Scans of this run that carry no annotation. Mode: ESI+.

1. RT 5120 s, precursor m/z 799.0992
184.0853 [9]
411.1600 [10]
429.1262 [12]
497.3907 [9]
525.4479 [9]
539.3976 [8]
547.3033 [8]
605.2585 [8]
657.6398 [11]
658.5336 [7]
665.5553 [11]
668.7402 [7]
697.5931 [9]
710.7003 [9]
711.7659 [11]
725.5603 [10]
738.6659 [14]
739.7112 [100]
740.7642 [53]
741.6887 [13]
754.3353 [8]
755.4783 [18]
756.6351 [17]
763.3036 [11]
765.5878 [7]
780.7548 [38]
781.7623 [63]
782.7983 [11]

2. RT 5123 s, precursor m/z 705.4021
123.0408 [8]
181.0824 [11]
184.0724 [44]
259.0635 [100]
295.1520 [4]
325.1647 [5]
453.2172 [13]
469.3264 [30]
512.8975 [5]
579.3547 [11]
583.2677 [4]
612.9092 [4]

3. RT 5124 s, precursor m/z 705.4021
184.1707 [4]
259.0257 [55]
469.3743 [100]
579.4709 [13]
631.5123 [7]
645.6611 [7]
647.4904 [4]
686.9235 [5]
687.7722 [18]

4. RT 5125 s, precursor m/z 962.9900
542.7014 [5]
593.4540 [5]
621.4980 [4]
661.5684 [7]
662.5891 [5]
727.2914 [4]
759.1108 [6]
762.8807 [6]
774.7264 [6]
796.8234 [5]
817.6095 [5]
854.7124 [5]
862.7065 [4]
865.1418 [4]
875.8579 [5]
878.0476 [10]
878.7278 [6]
884.4709 [4]
902.7922 [20]
904.0811 [5]
905.1499 [33]
918.9178 [4]
927.0565 [15]
927.9254 [14]
934.7622 [4]
944.9204 [20]
945.7714 [35]
962.9780 [100]

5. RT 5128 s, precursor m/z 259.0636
95.1021 [9]
101.0304 [8]
113.0776 [9]
121.0027 [6]
133.1443 [8]
149.1635 [13]
156.9768 [34]
163.1708 [7]
164.1669 [9]
164.9884 [8]
171.1964 [14]
175.0837 [15]
182.0716 [5]
186.2143 [6]
187.1309 [12]
198.0585 [12]
199.1360 [45]
200.0419 [12]
201.1884 [16]
202.0639 [6]
203.1723 [12]
213.1827 [34]
215.0757 [27]
216.0364 [20]
217.0523 [83]
231.2592 [6]
241.1245 [100]
242.1655 [65]

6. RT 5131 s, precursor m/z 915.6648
469.3622 [100]
855.8103 [7]
857.0244 [5]
897.1528 [4]
897.8314 [15]

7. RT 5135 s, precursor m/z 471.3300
195.1270 [13]
197.1201 [13]
209.0630 [21]
223.1946 [12]
237.1671 [12]
255.0125 [16]
267.2605 [17]
270.3342 [27]
271.2749 [42]
281.1992 [17]
283.1537 [38]
297.2207 [13]
309.1742 [15]
311.2625 [14]
325.2335 [16]
330.2828 [14]
331.2691 [25]
339.2300 [23]
341.2303 [21]
367.2821 [14]
369.3197 [13]
383.2819 [16]
397.3370 [23]
411.3159 [34]
413.2862 [49]
415.3251 [17]
453.3590 [100]
454.2633 [30]

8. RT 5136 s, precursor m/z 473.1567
103.0750 [16]
116.9677 [20]
123.0409 [5]
137.0567 [5]
181.0833 [6]
195.0350 [100]
195.0982 [5]
209.0784 [6]
237.0819 [38]
255.1186 [9]
267.1193 [6]
296.9405 [10]
341.1538 [6]
361.1550 [11]
417.2163 [12]

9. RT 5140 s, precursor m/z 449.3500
85.1151 [22]
99.0738 [19]
100.1128 [12]
123.0938 [6]
141.0571 [83]
142.0766 [53]
143.0923 [15]
149.0605 [5]
150.0337 [5]
289.1453 [41]
290.1249 [90]
291.1204 [100]
307.2821 [9]
308.2206 [19]
309.1445 [30]
319.2261 [4]
335.2149 [5]
361.3102 [10]
375.2986 [7]
389.2566 [28]
391.2746 [13]
403.4666 [5]
405.3631 [7]
407.1968 [4]
413.2777 [6]
431.3588 [92]
432.3677 [11]
433.1570 [9]

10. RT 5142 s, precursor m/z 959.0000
551.6266 [12]
646.7513 [15]
687.7186 [12]
728.8453 [12]
732.5857 [10]
733.7391 [15]
754.6549 [15]
765.0125 [11]
770.2494 [11]
773.5507 [15]
775.4319 [11]
797.8126 [22]
837.8145 [12]
870.7101 [31]
884.0737 [16]
885.2456 [23]
896.9694 [12]
898.8733 [48]
899.7013 [33]
901.0619 [62]
914.1102 [14]
922.8894 [37]
923.9401 [26]
925.0796 [22]
928.4403 [16]
940.9932 [100]
941.8457 [62]
950.4797 [17]

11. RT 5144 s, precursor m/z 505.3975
235.2846 [8]
283.1567 [7]
290.2251 [6]
291.1445 [10]
311.2152 [13]
321.2277 [7]
323.2866 [6]
333.2235 [8]
361.2224 [7]
363.3765 [8]
391.3379 [7]
416.3369 [6]
417.3884 [30]
418.4028 [8]
429.2839 [12]
431.2820 [19]
441.1791 [6]
443.3754 [15]
445.3192 [48]
446.2990 [7]
447.2221 [51]
459.2598 [8]
460.4637 [10]
470.4216 [6]
476.4586 [6]
487.4745 [100]
488.5284 [19]
496.9507 [26]

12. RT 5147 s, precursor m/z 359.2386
100.1364 [5]
123.0399 [11]
137.0558 [12]
155.0548 [6]
165.0137 [8]
177.1270 [7]
181.2157 [4]
195.1628 [5]
197.1364 [6]
211.1418 [10]
219.1413 [6]
237.2544 [5]
255.2091 [10]
271.2022 [13]
285.2064 [16]
298.2243 [7]
299.1689 [27]
301.1808 [13]
303.1396 [13]
313.1728 [15]
314.0677 [5]
315.2592 [11]
317.0265 [33]
317.9833 [10]
323.2692 [10]
324.2517 [6]
341.2062 [100]
342.2147 [44]

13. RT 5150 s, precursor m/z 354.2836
103.0526 [100]
175.0300 [72]
336.3844 [8]
337.2167 [29]

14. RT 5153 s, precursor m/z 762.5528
100.1118 [87]
184.0724 [100]
495.2640 [7]
551.3259 [12]
607.3885 [8]

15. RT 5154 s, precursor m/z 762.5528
184.0096 [25]
607.4655 [8]
663.4865 [100]
744.7277 [8]

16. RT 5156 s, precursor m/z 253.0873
123.0067 [4]
168.9738 [8]
175.1622 [4]
179.0421 [7]
192.9790 [20]
195.0609 [19]
207.2071 [7]
211.0134 [100]
217.1334 [11]
235.1466 [63]

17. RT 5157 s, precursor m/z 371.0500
111.0608 [4]
123.0648 [4]
128.9740 [25]
137.0668 [4]
146.9789 [22]
194.9802 [23]
209.1216 [7]
237.2943 [5]
239.2459 [5]
241.0999 [29]
253.0511 [7]
255.1880 [8]
259.1893 [93]
268.2577 [13]
282.9332 [7]
294.8793 [13]
297.1805 [7]
309.2991 [6]
311.1345 [18]
313.1746 [8]
325.3572 [4]
329.0216 [99]
352.3914 [13]
353.1939 [47]
354.3200 [8]
355.0786 [100]

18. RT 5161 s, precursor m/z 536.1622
149.0442 [51]
167.0547 [13]
221.0835 [12]
223.0625 [9]
239.0941 [6]
281.0501 [72]
299.0606 [100]
326.9639 [6]
341.0163 [11]
344.9749 [22]
359.0273 [14]
415.0349 [42]
417.8562 [7]
476.8691 [11]

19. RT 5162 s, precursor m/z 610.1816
149.0441 [17]
167.0547 [4]
221.0833 [25]
239.0940 [15]
266.9982 [4]
281.0500 [13]
283.2618 [13]
285.0082 [31]
299.0604 [20]
344.9748 [5]
355.0682 [100]
400.9827 [11]
415.0353 [9]
418.9929 [7]

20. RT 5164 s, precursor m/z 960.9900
385.3398 [13]
397.1213 [10]
493.4509 [10]
566.4438 [9]
648.5889 [8]
654.7660 [10]
661.8958 [9]
703.6451 [11]
745.4597 [10]
756.6057 [34]
757.7417 [10]
767.0583 [34]
772.6715 [8]
799.6663 [9]
841.6825 [12]
859.0404 [9]
875.7306 [9]
897.9723 [8]
900.8153 [24]
901.9093 [17]
903.1780 [59]
915.0262 [8]
916.7003 [8]
925.8492 [58]
928.9891 [16]
942.8850 [49]
943.9578 [100]
944.5884 [10]

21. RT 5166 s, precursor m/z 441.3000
122.9952 [10]
197.0106 [9]
209.1708 [9]
235.1407 [11]
237.1422 [10]
251.1497 [14]
253.1464 [9]
255.1537 [14]
259.0486 [12]
269.0573 [36]
283.2297 [23]
287.2341 [12]
293.1159 [9]
301.1746 [13]
309.1753 [15]
311.1594 [29]
315.1320 [29]
325.1545 [9]
353.1641 [22]
367.2267 [26]
381.1826 [44]
383.1432 [21]
384.2505 [13]
395.3445 [15]
405.2775 [13]
406.3394 [10]
423.2138 [100]
424.3050 [38]

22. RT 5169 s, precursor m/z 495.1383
259.0640 [100]
383.1392 [11]
439.2019 [23]

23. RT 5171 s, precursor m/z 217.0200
129.0767 [7]
147.1921 [8]
155.0785 [63]
157.1342 [93]
158.0881 [34]
159.9954 [4]
161.1237 [9]
171.1719 [4]
173.0795 [61]
174.1891 [5]
175.1243 [18]
176.0746 [37]
189.1158 [5]
199.1981 [100]
200.1603 [18]

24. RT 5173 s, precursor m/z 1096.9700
902.0691 [13]
903.0105 [95]
903.6447 [8]
941.2335 [6]
966.9727 [5]
993.3245 [4]
1009.0992 [4]
1035.4982 [4]
1036.8165 [11]
1037.6685 [10]
1049.1254 [4]
1052.5287 [4]
1061.5315 [9]
1078.9850 [100]
1080.1730 [22]

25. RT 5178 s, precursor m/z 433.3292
85.0865 [33]
127.0368 [61]
141.0432 [72]
148.9555 [22]
209.0019 [5]
210.9097 [7]
239.1190 [4]
275.0670 [100]
289.0471 [98]
293.1409 [33]
307.1544 [26]
318.9759 [7]
320.9072 [56]
321.9070 [4]
322.9123 [48]
373.2053 [6]
375.2675 [5]
414.4021 [4]
415.3346 [25]
416.3214 [9]

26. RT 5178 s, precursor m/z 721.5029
123.0416 [5]
181.0817 [6]
184.0723 [100]
185.0761 [14]
197.0758 [5]
209.9463 [4]

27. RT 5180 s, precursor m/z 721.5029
184.0488 [34]
445.4796 [13]
465.3637 [12]
485.3152 [12]
489.4177 [14]
491.4854 [12]
501.4230 [12]
531.4471 [15]
533.3701 [24]
547.3892 [13]
549.3676 [11]
559.4146 [13]
578.3124 [20]
589.5901 [19]
591.4113 [28]
597.6221 [29]
605.5504 [18]
619.4470 [13]
623.5566 [21]
633.4260 [15]
647.5726 [17]
661.6292 [100]
663.4644 [25]
675.7642 [12]
685.5850 [15]
702.8354 [14]
703.7109 [96]
704.6364 [20]

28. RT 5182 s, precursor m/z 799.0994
184.0315 [21]
365.2836 [7]
429.1764 [9]
525.3696 [7]
538.4534 [8]
543.5085 [7]
605.0949 [14]
627.4088 [8]
657.5623 [14]
667.6072 [8]
669.6255 [9]
674.5270 [7]
683.6448 [8]
699.8376 [8]
710.7434 [7]
711.8031 [8]
725.5459 [10]
738.5986 [15]
739.5922 [100]
740.5883 [49]
741.4517 [23]
753.6882 [8]
755.6705 [23]
756.7452 [8]
764.8765 [8]
780.6992 [47]
781.7251 [91]
782.7671 [9]

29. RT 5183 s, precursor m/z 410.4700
216.9738 [75]
222.1023 [5]
237.2560 [4]
251.2051 [4]
280.2214 [6]
311.3351 [5]
323.2045 [8]
325.2135 [9]
329.3721 [4]
336.1907 [8]
350.3113 [28]
351.3094 [8]
352.3367 [14]
365.2693 [6]
368.3283 [5]
369.2534 [8]
374.4420 [8]
375.2951 [10]
392.3289 [100]
393.3534 [48]

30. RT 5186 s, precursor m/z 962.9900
490.3995 [8]
558.6678 [8]
610.6382 [9]
629.0627 [8]
638.7192 [12]
647.6099 [8]
658.6010 [8]
730.1891 [11]
758.4091 [10]
797.9812 [8]
799.8649 [11]
801.6608 [10]
814.5796 [8]
819.6927 [8]
833.6467 [9]
844.9199 [8]
875.0562 [15]
878.5601 [28]
882.0758 [8]
901.1626 [16]
903.1316 [16]
905.0317 [66]
916.8969 [8]
926.9337 [25]
927.7867 [35]
932.3003 [11]
944.9224 [71]
945.9447 [100]

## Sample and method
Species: Mus musculus
Instrument: LTQ Orbitrap Velos
Time: 4 days
Method: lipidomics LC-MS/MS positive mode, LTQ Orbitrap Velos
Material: lung
Dataset: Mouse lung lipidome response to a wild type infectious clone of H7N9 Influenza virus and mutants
